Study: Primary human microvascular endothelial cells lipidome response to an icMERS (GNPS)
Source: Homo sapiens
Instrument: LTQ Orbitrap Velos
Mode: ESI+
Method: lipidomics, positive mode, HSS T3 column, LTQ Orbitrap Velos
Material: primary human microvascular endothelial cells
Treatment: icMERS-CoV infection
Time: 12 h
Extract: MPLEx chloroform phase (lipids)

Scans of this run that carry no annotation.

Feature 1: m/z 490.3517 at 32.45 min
- MAIN PEAKS: 378.190 / 377.187 / 322.127 / 321.124
- OTHER PEAKS: 434.254 / 266.066 / 265.062

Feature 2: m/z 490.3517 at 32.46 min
- MAIN PEAKS: 473.318 / 434.252 / 433.242
- OTHER PEAKS: 472.328 / 455.368 / 378.244

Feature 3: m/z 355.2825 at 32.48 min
- MAIN PEAKS: 338.400 / 337.408 / 327.370 / 310.378 / 309.377 / 299.184 / 267.260 / 243.198 / 131.010
- OTHER PEAKS: 326.700 / 320.358 / 296.274 / 295.359 / 281.337 / 271.290 / 270.333 / 233.294 / 170.137

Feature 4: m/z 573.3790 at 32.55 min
- MAIN PEAKS: 555.360
- OTHER PEAKS: 556.342 / 517.411 / 515.487 / 513.407 / 286.343 / 270.305

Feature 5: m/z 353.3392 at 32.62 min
- MAIN PEAKS: 336.308 / 335.359 / 317.331 / 123.159 / 109.114
- OTHER PEAKS: 297.258 / 279.281 / 233.198 / 207.154 / 193.219 / 177.141 / 167.207 / 163.159 / 151.157 / 139.148 / 137.165 / 95.121

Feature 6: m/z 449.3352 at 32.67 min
- MAIN PEAKS: 431.418
- OTHER PEAKS: 432.415 / 421.479 / 413.456 / 393.256 / 391.383 / 389.465 / 193.151 / 165.198 / 151.147 / 137.100 / 123.108

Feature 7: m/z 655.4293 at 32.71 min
- MAIN PEAKS: 638.398 / 637.676 / 599.378
- OTHER PEAKS: 644.166 / 635.213 / 620.331 / 610.147 / 597.555 / 595.462 / 581.435 / 543.138 / 370.329 / 367.443 / 328.326 / 270.320

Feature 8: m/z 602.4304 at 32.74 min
- MAIN PEAKS: 593.617 / 585.385 / 584.576 / 557.442 / 515.421 / 270.324
- OTHER PEAKS: 583.618 / 572.261 / 567.479 / 549.530 / 546.450 / 543.484 / 524.771 / 521.305 / 514.710 / 484.321 / 339.905 / 253.077

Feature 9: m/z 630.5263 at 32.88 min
- MAIN PEAKS: 519.397 / 518.398
- OTHER PEAKS: 476.409 / 475.408

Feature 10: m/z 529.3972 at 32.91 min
- MAIN PEAKS: 473.280 / 417.217 / 267.114
- OTHER PEAKS: 361.155 / 211.051

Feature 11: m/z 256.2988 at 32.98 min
- MAIN PEAKS: 256.301 / 239.176 / 221.188
- OTHER PEAKS: 238.229 / 210.212 / 203.138 / 196.179 / 125.157 / 121.149

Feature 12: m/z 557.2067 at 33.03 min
- MAIN PEAKS: 540.201 / 539.591 / 501.338
- OTHER PEAKS: 538.554 / 340.095 / 183.167

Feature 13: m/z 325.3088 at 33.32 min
- MAIN PEAKS: 325.305 / 307.298
- OTHER PEAKS: 289.288 / 283.318 / 282.315 / 149.132 / 137.132 / 135.116 / 135.080 / 125.096 / 123.116 / 121.101 / 111.116 / 109.101 / 107.085 / 97.101 / 97.064 / 95.085

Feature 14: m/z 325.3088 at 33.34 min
- MAIN PEAKS: 307.302 / 289.247 / 257.228
- OTHER PEAKS: 308.264 / 293.333 / 283.305 / 280.196 / 279.252 / 269.262 / 241.247 / 191.246 / 177.183 / 163.187 / 149.182 / 137.098 / 109.137 / 97.120 / 81.080

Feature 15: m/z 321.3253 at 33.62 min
- MAIN PEAKS: 304.280 / 265.293 / 263.255 / 235.288 / 233.193 / 219.176 / 193.234 / 191.162 / 179.215 / 169.172 / 165.144 / 163.209 / 151.125 / 149.161 / 135.161 / 125.161 / 111.131 / 81.095

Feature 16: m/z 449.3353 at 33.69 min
- MAIN PEAKS: 431.425
- OTHER PEAKS: 419.459 / 413.381 / 403.408 / 391.324 / 389.406 / 375.443 / 291.295 / 165.193 / 151.182 / 149.154 / 123.149

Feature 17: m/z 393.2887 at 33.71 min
- MAIN PEAKS: 376.240 / 375.355 / 335.358 / 281.143 / 280.136 / 151.014 / 150.019 / 149.023 / 113.077
- OTHER PEAKS: 357.424 / 351.417 / 279.034 / 263.205 / 167.026 / 123.158 / 114.097 / 109.045 / 71.082

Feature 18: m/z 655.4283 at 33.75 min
- MAIN PEAKS: 638.287 / 637.526 / 599.433
- OTHER PEAKS: 621.632 / 597.561 / 595.512 / 581.164 / 567.453 / 543.288 / 529.410 / 415.322 / 328.328 / 309.240

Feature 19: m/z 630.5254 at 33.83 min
- MAIN PEAKS: 518.458 / 517.464
- OTHER PEAKS: 519.440 / 476.464 / 475.472 / 431.410

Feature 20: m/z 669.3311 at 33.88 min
- MAIN PEAKS: 652.405 / 651.554 / 340.058 / 295.296
- OTHER PEAKS: 661.297 / 657.601 / 650.153 / 637.623 / 613.513 / 611.636 / 610.772 / 609.619 / 593.566 / 543.514 / 539.458 / 412.960 / 367.455 / 227.205

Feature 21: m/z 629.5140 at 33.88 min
- MAIN PEAKS: 629.520 / 517.395 / 431.335
- OTHER PEAKS: 614.497 / 543.459 / 487.397 / 475.398 / 461.333 / 363.272 / 341.304

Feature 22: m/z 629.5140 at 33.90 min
- MAIN PEAKS: 543.507 / 518.430 / 517.442 / 431.358
- OTHER PEAKS: 612.489 / 487.428 / 476.433 / 475.428 / 461.352 / 341.333

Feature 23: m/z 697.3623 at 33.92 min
- MAIN PEAKS: 680.365 / 679.459 / 639.388 / 323.385
- OTHER PEAKS: 662.446 / 641.435 / 637.592 / 634.626 / 623.622 / 621.562 / 610.118 / 599.599 / 596.312 / 586.802 / 567.397 / 340.118 / 305.330 / 221.092

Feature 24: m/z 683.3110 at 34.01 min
- MAIN PEAKS: 255.231 / 227.200 / 199.169
- OTHER PEAKS: 655.658 / 623.516 / 452.384 / 440.220 / 410.248 / 396.805 / 395.267 / 391.329 / 362.017 / 309.276 / 283.263 / 228.204 / 200.174 / 133.085 / 109.101

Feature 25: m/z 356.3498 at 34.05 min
- MAIN PEAKS: 356.355 / 338.340
- OTHER PEAKS: 339.323 / 328.356 / 326.340 / 314.341 / 310.346 / 296.330 / 295.299 / 270.314 / 212.237

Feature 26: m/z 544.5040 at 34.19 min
- MAIN PEAKS: 544.508 / 433.379 / 432.385 / 405.364
- OTHER PEAKS: 527.464 / 526.457 / 501.454 / 489.299 / 488.274 / 431.357 / 406.398 / 140.093

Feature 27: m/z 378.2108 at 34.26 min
- MAIN PEAKS: 360.329 / 240.987 / 223.017 / 204.196 / 167.991 / 156.918 / 109.099 / 97.064 / 95.971

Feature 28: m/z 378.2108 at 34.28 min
- MAIN PEAKS: 361.395 / 360.348 / 343.344
- OTHER PEAKS: 350.399 / 342.388 / 332.337 / 322.271 / 294.100 / 265.305 / 203.031 / 192.138 / 191.235 / 141.116 / 139.111 / 115.118 / 113.100 / 109.142 / 95.106

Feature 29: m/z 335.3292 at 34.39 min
- MAIN PEAKS: 335.334 / 167.143 / 149.132 / 137.132 / 125.096 / 123.116 / 109.101 / 97.101 / 95.085
- OTHER PEAKS: 317.319 / 191.179 / 163.147 / 151.147 / 135.117 / 121.101 / 111.116 / 107.085 / 97.064

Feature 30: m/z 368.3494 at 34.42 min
- MAIN PEAKS: 368.354 / 350.341 / 298.309
- OTHER PEAKS: 340.357 / 326.341 / 323.330 / 310.309 / 282.315 / 270.315 / 112.075

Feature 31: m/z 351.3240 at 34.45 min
- MAIN PEAKS: 351.322 / 333.314 / 249.221 / 207.174 / 183.137 / 179.179 / 179.143 / 165.163 / 165.127 / 151.148 / 141.091 / 137.132 / 123.116 / 113.059 / 111.116 / 109.101 / 97.101 / 95.085

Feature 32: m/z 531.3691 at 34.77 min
- MAIN PEAKS: 513.370 / 475.244
- OTHER PEAKS: 514.478 / 489.397 / 486.328 / 485.522 / 473.533 / 457.402 / 419.342

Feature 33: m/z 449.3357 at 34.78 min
- MAIN PEAKS: 431.441
- OTHER PEAKS: 432.475 / 419.366 / 413.473 / 403.451 / 393.474 / 391.400 / 389.322 / 371.311 / 123.152 / 109.137

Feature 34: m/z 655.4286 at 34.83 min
- MAIN PEAKS: 638.414 / 637.692 / 599.347 / 597.593 / 543.489
- OTHER PEAKS: 646.800 / 636.898 / 623.311 / 620.602 / 609.436 / 595.616 / 581.531 / 529.450 / 429.458 / 353.382 / 341.407 / 297.287 / 253.214

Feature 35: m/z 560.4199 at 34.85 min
- MAIN PEAKS: 543.434 / 542.481 / 541.815 / 525.364 / 515.374 / 504.431 / 476.413 / 473.241
- OTHER PEAKS: 551.859 / 517.337 / 514.299 / 502.417 / 497.405 / 474.419 / 448.224 / 428.233 / 405.407 / 251.230

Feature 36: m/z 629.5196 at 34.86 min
- MAIN PEAKS: 629.521 / 517.396 / 431.336
- OTHER PEAKS: 614.498 / 543.460 / 487.398 / 475.399 / 461.334 / 363.273

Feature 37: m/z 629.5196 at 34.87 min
- MAIN PEAKS: 517.388 / 431.367
- OTHER PEAKS: 543.458 / 487.394 / 461.331

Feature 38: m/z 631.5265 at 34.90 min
- MAIN PEAKS: 631.529
- OTHER PEAKS: 616.509 / 615.505 / 558.479 / 545.467 / 544.464 / 519.404 / 518.401 / 517.395 / 501.413 / 477.406 / 476.403 / 475.398 / 433.342 / 432.338 / 431.335 / 364.279 / 363.273

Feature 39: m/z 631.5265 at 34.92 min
- MAIN PEAKS: 519.441 / 518.521 / 517.674
- OTHER PEAKS: 545.542 / 544.559 / 488.475 / 477.475 / 476.478 / 433.396 / 432.407 / 431.370

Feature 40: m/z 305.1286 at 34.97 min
- MAIN PEAKS: 249.053

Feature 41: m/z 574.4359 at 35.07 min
- MAIN PEAKS: 566.154 / 557.521 / 556.558 / 555.948 / 529.589 / 518.457 / 517.695 / 516.405 / 515.355 / 511.403 / 473.368 / 462.491
- OTHER PEAKS: 539.470 / 528.939 / 519.342 / 489.525 / 486.492 / 309.138

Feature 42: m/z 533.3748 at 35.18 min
- MAIN PEAKS: 516.427 / 515.519 / 475.517 / 474.459 / 473.435
- OTHER PEAKS: 501.501 / 498.511 / 497.557 / 491.410 / 488.423 / 487.416 / 477.406 / 457.556 / 445.436 / 433.480 / 421.341 / 407.460

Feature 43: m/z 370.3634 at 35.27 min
- MAIN PEAKS: 352.381
- OTHER PEAKS: 353.311 / 335.387 / 334.328 / 314.221

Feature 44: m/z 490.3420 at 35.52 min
- MAIN PEAKS: 473.345 / 472.486 / 455.261 / 434.261
- OTHER PEAKS: 454.269 / 433.278 / 432.507 / 378.271 / 329.288 / 151.162

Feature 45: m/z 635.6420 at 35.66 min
- MAIN PEAKS: 579.322 / 523.259
- OTHER PEAKS: 467.197 / 184.073

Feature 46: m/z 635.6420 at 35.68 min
- MAIN PEAKS: 580.326 / 579.311 / 338.322 / 298.300
- OTHER PEAKS: 618.467 / 617.590 / 523.363

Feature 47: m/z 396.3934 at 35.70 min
- MAIN PEAKS: 379.401 / 378.398 / 368.407 / 354.406 / 327.325
- OTHER PEAKS: 360.349 / 352.403 / 351.286 / 350.334 / 338.374 / 336.385 / 298.371 / 270.313 / 154.182 / 123.064 / 109.130

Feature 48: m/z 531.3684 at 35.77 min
- MAIN PEAKS: 513.410 / 486.382 / 475.346 / 474.337
- OTHER PEAKS: 514.397 / 489.347 / 485.432 / 473.453 / 457.418 / 419.267 / 405.329

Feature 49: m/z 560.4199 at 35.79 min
- MAIN PEAKS: 543.511 / 542.616 / 541.668 / 525.365 / 515.434 / 504.326 / 473.279
- OTHER PEAKS: 551.752 / 530.596 / 503.397 / 502.561 / 487.548 / 486.431 / 476.359 / 447.530 / 420.326 / 417.076 / 367.278

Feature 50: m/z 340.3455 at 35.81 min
- MAIN PEAKS: 323.343 / 305.310
- OTHER PEAKS: 322.361 / 304.368 / 303.297 / 296.361

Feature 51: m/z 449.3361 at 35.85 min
- MAIN PEAKS: 431.385
- OTHER PEAKS: 432.374 / 419.306 / 413.503 / 405.485 / 393.223 / 391.378 / 389.369 / 151.112 / 123.110 / 109.123

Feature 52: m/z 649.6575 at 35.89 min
- MAIN PEAKS: 338.322 / 312.328
- OTHER PEAKS: 632.567 / 631.520 / 593.459 / 339.857

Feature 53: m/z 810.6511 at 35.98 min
- MAIN PEAKS: 625.513 / 603.532 / 207.997 / 184.073 / 120.966
- OTHER PEAKS: 718.410 / 527.373 / 417.258 / 227.200 / 104.864

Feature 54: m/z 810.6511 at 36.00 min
- MAIN PEAKS: 625.641 / 473.297
- OTHER PEAKS: 793.606 / 751.553 / 723.634 / 603.657 / 417.262 / 338.331 / 207.921

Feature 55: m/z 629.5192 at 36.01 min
- MAIN PEAKS: 629.520 / 517.395 / 431.335
- OTHER PEAKS: 614.496 / 543.459 / 487.397 / 475.398 / 461.333 / 363.273

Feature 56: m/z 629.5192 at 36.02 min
- MAIN PEAKS: 517.419 / 431.356
- OTHER PEAKS: 543.508 / 487.403 / 461.350

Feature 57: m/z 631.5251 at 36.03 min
- MAIN PEAKS: 631.527 / 519.402 / 518.399
- OTHER PEAKS: 616.506 / 545.466 / 544.463 / 517.395 / 489.403 / 488.400 / 477.404 / 476.401 / 475.396 / 463.340 / 462.336 / 433.341 / 432.338 / 431.335 / 364.279

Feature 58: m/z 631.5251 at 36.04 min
- MAIN PEAKS: 519.409 / 518.496 / 517.582 / 432.394
- OTHER PEAKS: 545.517 / 544.522 / 488.433 / 476.468 / 462.416 / 433.388 / 431.399

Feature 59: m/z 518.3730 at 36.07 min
- MAIN PEAKS: 473.316 / 417.254 / 361.191
- OTHER PEAKS: 432.338

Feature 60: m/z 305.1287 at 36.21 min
- MAIN PEAKS: 249.091
- OTHER PEAKS: 287.339

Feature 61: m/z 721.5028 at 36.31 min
- MAIN PEAKS: 704.484 / 703.479 / 676.580 / 665.607 / 663.542 / 662.695 / 661.647 / 647.666 / 645.532 / 633.720 / 629.450 / 591.449 / 584.942 / 562.510 / 517.449 / 184.115
- OTHER PEAKS: 536.713 / 493.086

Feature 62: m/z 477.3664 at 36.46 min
- MAIN PEAKS: 459.474
- OTHER PEAKS: 460.451 / 458.500 / 441.516 / 421.303 / 420.469 / 419.408 / 300.328 / 193.245 / 151.149 / 109.070

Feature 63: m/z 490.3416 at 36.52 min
- MAIN PEAKS: 434.252 / 378.189 / 377.186
- OTHER PEAKS: 322.128 / 321.124

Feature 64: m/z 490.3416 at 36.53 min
- MAIN PEAKS: 473.298 / 472.438 / 434.227 / 433.284
- OTHER PEAKS: 455.254 / 432.651 / 378.273

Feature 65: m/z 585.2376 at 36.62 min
- MAIN PEAKS: 568.290 / 567.578 / 211.168
- OTHER PEAKS: 529.322 / 475.302 / 442.334 / 340.095

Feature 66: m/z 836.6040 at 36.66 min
- MAIN PEAKS: 819.664 / 651.561 / 227.169
- OTHER PEAKS: 487.340

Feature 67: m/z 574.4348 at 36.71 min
- MAIN PEAKS: 256.234 / 255.231 / 228.203 / 227.200 / 102.127
- OTHER PEAKS: 515.347 / 283.260 / 199.169 / 109.101

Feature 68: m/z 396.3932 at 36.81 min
- MAIN PEAKS: 379.333 / 378.381 / 354.383 / 323.357
- OTHER PEAKS: 360.427 / 355.311 / 350.342 / 337.372 / 327.217 / 324.398 / 310.186 / 298.221 / 284.354 / 270.320 / 193.238 / 154.135 / 130.077 / 123.142

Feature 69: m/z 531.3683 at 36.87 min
- MAIN PEAKS: 513.364 / 486.351 / 475.288 / 473.158
- OTHER PEAKS: 514.555 / 499.237 / 495.323 / 459.341 / 456.965 / 447.470 / 403.275 / 325.181 / 264.116 / 193.226

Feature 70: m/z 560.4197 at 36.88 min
- MAIN PEAKS: 543.325 / 542.367 / 517.264 / 515.417 / 476.351 / 473.389
- OTHER PEAKS: 544.363 / 519.951 / 504.446 / 502.412 / 501.400 / 486.347 / 469.673 / 459.357 / 448.334 / 417.205 / 405.265 / 327.813

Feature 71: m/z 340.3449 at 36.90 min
- MAIN PEAKS: 323.347 / 305.345
- OTHER PEAKS: 322.373 / 312.344 / 304.364

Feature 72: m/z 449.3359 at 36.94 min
- MAIN PEAKS: 431.364
- OTHER PEAKS: 432.337 / 419.466 / 413.392 / 403.373 / 389.340 / 361.301 / 307.330 / 295.229 / 291.276 / 165.066 / 151.192 / 123.085 / 109.119

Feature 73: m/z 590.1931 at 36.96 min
- MAIN PEAKS: 590.193
- OTHER PEAKS: 529.464 / 465.486 / 459.136 / 438.284 / 405.046 / 247.208 / 199.241 / 172.874 / 160.826 / 152.079 / 145.907 / 104.106

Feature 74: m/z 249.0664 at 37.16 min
- MAIN PEAKS: 231.265 / 193.222 / 189.219 / 178.999 / 176.164 / 149.127
- OTHER PEAKS: 221.257 / 219.031 / 213.225 / 207.184 / 191.083 / 177.202 / 139.090 / 137.172 / 135.083 / 127.112
